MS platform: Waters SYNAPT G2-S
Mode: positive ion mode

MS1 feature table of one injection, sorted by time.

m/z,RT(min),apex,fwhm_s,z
533.219,9.34,6.7e2,5,-
313.138,9.34,5.4e2,10,-
242.076,9.34,5.4e2,7,-
180.102,9.36,2.0e3,6,1
247.104,9.36,5.5e2,8,-
268.165,9.38,1.7e3,7,-
412.122,9.38,1.5e3,4,-
112.050,9.38,9.0e2,4,-
426.138,9.38,8.7e2,4,-
263.078,9.38,6.2e2,5,-
381.146,9.38,5.3e2,11,-
245.055,9.38,4.8e2,14,-
287.135,9.39,1.5e3,4,-
428.175,9.39,1.3e3,7,1
410.163,9.39,7.6e2,5,-
399.159,9.39,7.0e2,6,-
315.084,9.39,5.7e2,9,-
204.085,9.39,5.7e2,5,-
401.120,9.39,5.2e2,8,-
253.154,9.39,5.1e2,13,-
251.160,9.39,4.9e2,10,-
487.154,9.39,4.7e2,3,-
262.103,9.41,1.5e3,5,-
319.124,9.41,1.2e3,7,-
305.302,9.41,1.2e3,44,-
275.160,9.41,1.0e3,12,-
299.109,9.41,6.3e2,11,-
256.117,9.41,5.1e2,27,-
487.160,9.41,4.4e2,7,-
835.238,9.44,6.5e2,33,-
320.163,9.44,5.7e2,13,-
231.061,9.44,5.0e2,6,-
270.064,9.46,7.5e2,7,-
192.049,9.46,6.2e2,4,-
200.037,9.46,5.3e2,5,-
612.179,9.46,5.3e2,29,-
287.965,9.46,4.6e2,8,-
237.090,9.46,4.4e2,13,-
416.859,9.47,2.3e3,5,-
182.081,9.49,2.0e3,5,1
158.951,9.49,8.9e2,23,-
540.164,9.49,5.9e2,5,-
361.207,9.49,5.4e2,16,-
304.161,9.51,9.3e2,4,-
246.007,9.51,5.4e2,8,-
189.134,9.51,5.3e2,17,-
760.218,9.53,1.7e3,52,-
210.112,9.53,1.1e3,16,1
410.164,9.53,8.0e2,4,-
213.123,9.53,5.8e2,7,-
428.175,9.54,1.4e3,5,-
273.143,9.54,9.1e2,6,-
290.146,9.54,7.7e2,6,-
138.055,9.54,7.4e2,46,-
303.063,9.54,7.2e2,3,-
273.118,9.54,7.0e2,6,-
688.165,9.54,7.0e2,5,-
458.128,9.54,4.8e2,14,-
285.053,9.54,4.4e2,8,-
142.050,9.56,1.5e3,4,-
160.060,9.56,6.2e2,6,-
124.039,9.56,6.2e2,5,-
283.129,9.56,5.7e2,23,-
749.279,9.56,5.0e2,14,-
200.037,9.56,4.6e2,7,-
205.154,9.58,2.0e3,16,1
152.056,9.58,1.2e3,6,-
249.144,9.58,1.1e3,8,-
264.053,9.59,4.7e2,7,-
180.088,9.61,1.3e3,5,-
336.893,9.61,1.1e3,7,-
835.231,9.61,5.4e2,15,-
137.045,9.61,5.0e2,6,-
302.945,9.61,4.8e2,16,-
533.219,9.61,4.6e2,7,-
182.987,9.63,9.6e2,19,-
283.139,9.63,9.2e2,4,-
256.928,9.63,6.3e2,12,-
362.370,9.63,5.2e2,7,-
284.024,9.63,4.9e2,11,-
760.204,9.63,4.9e2,11,-
289.048,9.65,1.7e3,10,1
186.022,9.65,1.7e3,21,-
243.043,9.65,1.6e3,9,-
307.059,9.65,9.5e2,7,-
271.038,9.65,7.2e2,7,-
214.016,9.65,5.8e2,7,-
197.043,9.65,5.2e2,12,-
454.813,9.65,5.0e2,13,-
261.143,9.65,4.9e2,4,-
290.086,9.66,2.3e3,6,-
308.097,9.66,1.5e3,6,1
672.191,9.66,1.2e3,4,-
470.149,9.66,1.1e3,6,-
610.183,9.66,9.1e2,98,-
272.076,9.66,5.7e2,6,-
249.083,9.68,1.3e3,7,-
146.044,9.68,1.2e3,10,-
819.285,9.68,1.0e3,6,-
100.039,9.68,8.1e2,5,-
688.174,9.68,5.4e2,7,-
128.034,9.71,1.9e3,7,-
348.139,9.71,1.3e3,6,-
314.036,9.71,6.7e2,9,-
170.081,9.71,5.4e2,41,-
349.138,9.71,5.0e2,6,-
270.010,9.71,4.8e2,11,-
526.125,9.73,2.4e3,9,1
199.108,9.73,1.0e3,13,-
245.113,9.73,7.5e2,7,-
284.122,9.73,5.0e2,8,-
250.038,9.74,1.1e3,22,-
335.155,9.74,7.0e2,8,-
495.097,9.74,6.5e2,5,1
244.129,9.74,5.5e2,14,-
327.032,9.74,5.1e2,6,-
834.238,9.76,1.4e3,32,-
289.149,9.76,6.5e2,16,1
507.059,9.78,1.1e3,3,-
491.084,9.78,9.5e2,4,-
313.014,9.78,5.6e2,4,-
298.052,9.78,5.3e2,11,-
276.152,9.78,5.0e2,8,-
611.186,9.78,4.7e2,12,-
238.038,9.79,1.1e3,8,-
296.097,9.79,1.0e3,6,-
221.011,9.79,7.0e2,5,-
202.017,9.79,4.9e2,8,-
534.097,9.81,1.9e3,10,1
277.150,9.81,6.0e2,7,-
616.253,9.81,5.2e2,13,-
341.046,9.83,1.8e3,11,-
576.756,9.83,8.7e2,9,2
394.073,9.86,1.5e3,4,-
491.086,9.86,1.1e3,4,-
507.060,9.86,1.0e3,4,1
204.032,9.86,7.1e2,20,-
206.044,9.86,5.2e2,11,-
321.127,9.86,4.4e2,6,-
276.155,9.88,8.5e2,7,-
142.086,9.88,8.4e2,5,-
810.375,9.88,5.2e2,19,-
219.133,9.90,6.9e2,7,-
123.055,9.90,5.2e2,6,-
130.097,9.91,7.4e2,17,-
158.092,9.93,1.0e3,19,-
156.065,9.93,9.9e2,25,-
197.139,9.93,7.7e2,8,-
235.129,9.93,5.2e2,10,-
331.148,9.93,4.5e2,9,-
156.029,9.93,4.5e2,3,-
116.070,9.95,1.3e3,14,-
136.931,9.95,1.2e3,6,-
130.049,9.95,6.1e2,6,-
347.120,9.95,4.5e2,9,-
328.957,9.98,2.5e3,5,-
186.991,9.98,2.5e3,6,-
124.991,9.98,1.7e3,6,-
558.931,9.98,1.7e3,5,-
539.139,9.98,1.4e3,5,-
416.973,9.98,1.1e3,4,-
140.002,9.98,4.5e2,7,-
750.958,9.99,2.3e3,5,-
168.981,9.99,9.9e2,5,-
210.061,9.99,4.7e2,6,-
734.980,10.01,1.9e3,5,1
542.953,10.01,1.4e3,10,-
460.951,10.01,1.2e3,6,-
129.018,10.01,8.3e2,10,-
176.122,10.01,5.3e2,11,-
175.023,10.01,4.4e2,10,-
427.003,10.03,2.3e3,5,1
686.203,10.03,1.0e3,6,-
540.989,10.03,6.8e2,9,2
426.974,10.03,6.0e2,16,-
507.005,10.03,4.8e2,13,-
522.014,10.03,4.4e2,6,-
426.503,10.05,1.7e3,7,1
534.001,10.05,1.6e3,5,2
436.988,10.05,1.5e3,5,2
437.987,10.05,1.4e3,5,2
329.990,10.05,9.8e2,6,2
689.987,10.05,7.2e2,4,-
688.986,10.05,6.7e2,4,-
168.032,10.05,6.5e2,5,-
197.029,10.05,6.1e2,6,-
445.975,10.05,6.1e2,9,-
682.503,10.05,4.9e2,8,-
378.978,10.05,4.6e2,5,-
211.026,10.05,4.6e2,12,-
740.973,10.06,2.2e3,5,1
430.500,10.06,2.2e3,4,-
681.997,10.06,2.1e3,3,1
533.000,10.06,2.1e3,5,2
195.050,10.06,2.1e3,7,1
109.013,10.06,1.9e3,7,-
327.019,10.06,1.9e3,7,1
729.024,10.06,1.7e3,4,2
658.975,10.06,1.7e3,6,1
410.990,10.06,1.7e3,5,1
296.994,10.06,1.7e3,5,-
195.013,10.06,1.6e3,6,-
322.002,10.06,1.6e3,5,2
273.045,10.06,1.6e3,6,-
101.008,10.06,1.5e3,6,-
535.998,10.06,1.5e3,3,2
641.000,10.06,1.5e3,4,-
599.056,10.06,1.4e3,7,1
148.025,10.06,1.4e3,5,-
680.996,10.06,1.4e3,3,-
477.987,10.06,1.3e3,5,2
176.019,10.06,1.3e3,7,-
141.040,10.06,1.3e3,14,1
127.024,10.06,1.3e3,12,-
303.019,10.06,1.2e3,7,1
195.031,10.06,1.1e3,6,-
323.001,10.06,1.1e3,5,2
728.022,10.06,1.1e3,4,-
213.036,10.06,1.1e3,7,-
274.041,10.06,1.1e3,4,-
169.046,10.06,1.0e3,8,-
573.999,10.06,9.9e2,5,2
634.008,10.06,9.7e2,6,-
192.014,10.06,9.4e2,6,-
339.003,10.06,9.2e2,3,-
265.019,10.06,9.0e2,6,-
211.045,10.06,8.8e2,7,-
170.035,10.06,8.5e2,5,-
140.056,10.06,8.5e2,7,-
466.955,10.06,8.5e2,3,1
489.024,10.06,8.0e2,4,-
575.001,10.06,7.5e2,4,2
736.009,10.06,7.5e2,4,-
640.500,10.06,7.2e2,4,-
167.036,10.06,7.2e2,6,-
196.993,10.06,7.0e2,6,-
371.988,10.06,6.7e2,4,-
450.979,10.06,6.5e2,5,-
297.994,10.06,6.3e2,3,-
622.525,10.06,5.8e2,5,-
143.019,10.06,5.5e2,7,-
586.487,10.06,5.2e2,3,-
153.004,10.06,5.0e2,7,-
168.050,10.06,4.9e2,7,-
634.974,10.06,4.7e2,4,-
582.989,10.06,4.6e2,6,-
295.014,10.06,4.5e2,5,-
221.030,10.06,4.4e2,10,-
643.993,10.08,2.3e3,6,-
143.031,10.08,1.7e3,5,-
283.030,10.08,1.3e3,11,-
125.026,10.08,1.2e3,11,-
142.036,10.08,8.5e2,6,-
125.009,10.08,8.2e2,6,-
257.015,10.08,7.6e2,6,-
196.027,10.08,7.5e2,8,-
210.025,10.08,7.1e2,6,-
212.041,10.08,6.2e2,7,-
149.026,10.08,5.2e2,12,-
185.042,10.08,5.1e2,8,-
505.006,10.10,2.3e3,15,1
756.955,10.10,5.5e2,7,-
432.925,10.11,7.6e2,14,1
624.951,10.11,7.6e2,12,1
410.956,10.13,8.2e2,16,-
638.299,10.17,8.2e2,21,-
724.338,10.17,5.9e2,19,-
410.998,10.17,4.7e2,10,-
241.104,10.18,8.1e2,15,-
400.995,10.18,7.6e2,17,-
739.159,10.18,4.9e2,20,-
294.969,10.18,4.4e2,28,-
737.156,10.20,1.3e3,7,-
643.108,10.20,6.6e2,10,-
687.203,10.20,6.4e2,7,-
347.168,10.20,4.4e2,13,-
311.101,10.22,2.4e3,5,-
245.124,10.22,1.1e3,7,-
737.160,10.22,1.1e3,12,-
715.187,10.25,2.1e3,16,-
429.111,10.25,2.0e3,13,1
193.133,10.25,6.2e2,11,-
810.378,10.25,5.6e2,14,-
572.766,10.25,4.5e2,10,-
331.135,10.26,2.2e3,12,1
212.128,10.26,7.2e2,11,-
237.123,10.26,5.8e2,12,-
147.113,10.28,2.4e3,16,1
347.121,10.28,2.2e3,10,1
110.060,10.28,9.9e2,12,-
695.339,10.28,9.4e2,6,2
210.112,10.28,7.0e2,17,-
180.102,10.30,1.4e3,11,-
539.138,10.30,1.2e3,14,-
256.118,10.30,1.1e3,12,-
716.192,10.30,9.2e2,11,1
639.294,10.30,8.8e2,10,1
144.138,10.30,8.8e2,19,-
228.123,10.30,7.4e2,9,-
208.096,10.30,7.2e2,12,-
194.117,10.30,6.7e2,13,-
164.107,10.30,6.6e2,14,-
753.139,10.30,6.2e2,4,-
176.107,10.30,5.5e2,13,-
179.117,10.30,5.3e2,6,-
246.133,10.31,1.1e3,16,-
835.238,10.31,7.1e2,31,-
209.128,10.33,8.7e2,16,-
275.038,10.35,1.4e3,17,-
252.134,10.35,1.3e3,18,1
403.154,10.35,5.6e2,14,1
249.072,10.37,1.1e3,5,-
213.038,10.37,6.4e2,5,-
233.150,10.37,5.8e2,14,-
259.117,10.37,4.6e2,32,-
245.113,10.38,5.9e2,9,-
476.135,10.38,5.5e2,6,-
391.022,10.38,5.2e2,13,-
161.980,10.40,1.3e3,14,-
361.108,10.40,8.4e2,9,-
356.058,10.42,8.4e2,6,-
314.979,10.42,7.2e2,14,-
761.219,10.43,1.0e3,30,1
180.975,10.43,6.9e2,15,-
250.980,10.43,5.9e2,14,-
328.958,10.43,4.6e2,8,-
759.222,10.45,2.0e3,22,-
810.373,10.45,5.3e2,8,-
236.148,10.45,4.9e2,23,-
296.995,10.45,4.7e2,8,-
834.248,10.47,7.0e2,11,-
301.150,10.47,5.5e2,12,-
666.243,10.49,1.2e3,6,-
519.240,10.49,4.9e2,8,-
188.176,10.51,2.2e3,30,1
787.173,10.51,1.6e3,12,1
686.200,10.51,1.6e3,30,-
171.149,10.51,7.9e2,14,-
803.150,10.51,5.2e2,11,-
667.226,10.51,5.0e2,7,-
707.185,10.53,1.2e3,12,-
430.199,10.53,1.1e3,7,2
260.197,10.53,9.5e2,12,1
159.113,10.55,1.1e3,19,-
389.132,10.55,9.8e2,11,-
560.265,10.55,6.3e2,10,-
337.172,10.55,4.8e2,12,-
499.223,10.57,5.7e2,14,-
144.102,10.60,6.4e2,22,-
289.091,10.60,5.5e2,12,-
527.156,10.60,4.5e2,13,-
145.050,10.62,1.5e3,11,1
667.230,10.62,4.5e2,6,-
127.039,10.63,7.6e2,6,-
373.244,10.65,2.4e3,14,1
284.331,10.65,9.4e2,35,-
612.181,10.65,5.1e2,15,-
423.191,10.69,5.3e2,3,-
251.158,10.70,5.0e2,6,-
833.240,10.74,1.3e3,62,-
129.124,10.78,4.9e2,11,-
250.093,10.80,7.6e2,15,-
247.184,10.80,6.2e2,11,-
298.096,10.80,5.4e2,13,-
128.623,10.82,2.0e3,17,-
114.128,10.82,9.3e2,14,-
145.097,10.83,1.0e3,12,-
243.074,10.83,9.8e2,12,-
128.070,10.83,9.6e2,15,-
199.144,10.83,6.9e2,10,-
114.127,10.83,6.3e2,21,-
199.180,10.83,4.4e2,23,-
152.628,10.85,9.6e2,13,-
435.207,10.87,4.7e2,13,-
229.155,10.92,6.2e2,16,-
144.617,10.92,5.2e2,13,-
156.066,10.92,5.0e2,10,-
179.128,10.94,1.4e3,18,2
726.830,10.95,1.0e3,9,2
158.118,10.97,5.8e2,16,-
611.183,10.97,5.5e2,27,-
340.222,10.97,4.5e2,10,-
375.223,10.99,8.5e2,6,-
835.232,10.99,4.8e2,14,1
130.123,11.01,9.7e2,16,-
605.277,11.05,2.3e3,6,2
712.378,11.05,1.7e3,5,2
370.252,11.12,5.8e2,10,-
755.347,11.12,5.0e2,7,2
243.168,11.14,7.8e2,5,-
242.642,11.15,1.0e3,12,2
185.128,11.15,5.9e2,12,-
484.276,11.15,5.2e2,14,1
369.249,11.17,2.1e3,15,-
505.237,11.19,6.4e2,11,-
362.368,11.22,8.9e2,106,-
328.016,11.22,5.3e2,6,-
212.092,11.22,4.4e2,62,-
761.222,11.24,1.1e3,12,-
578.264,11.24,7.9e2,6,-
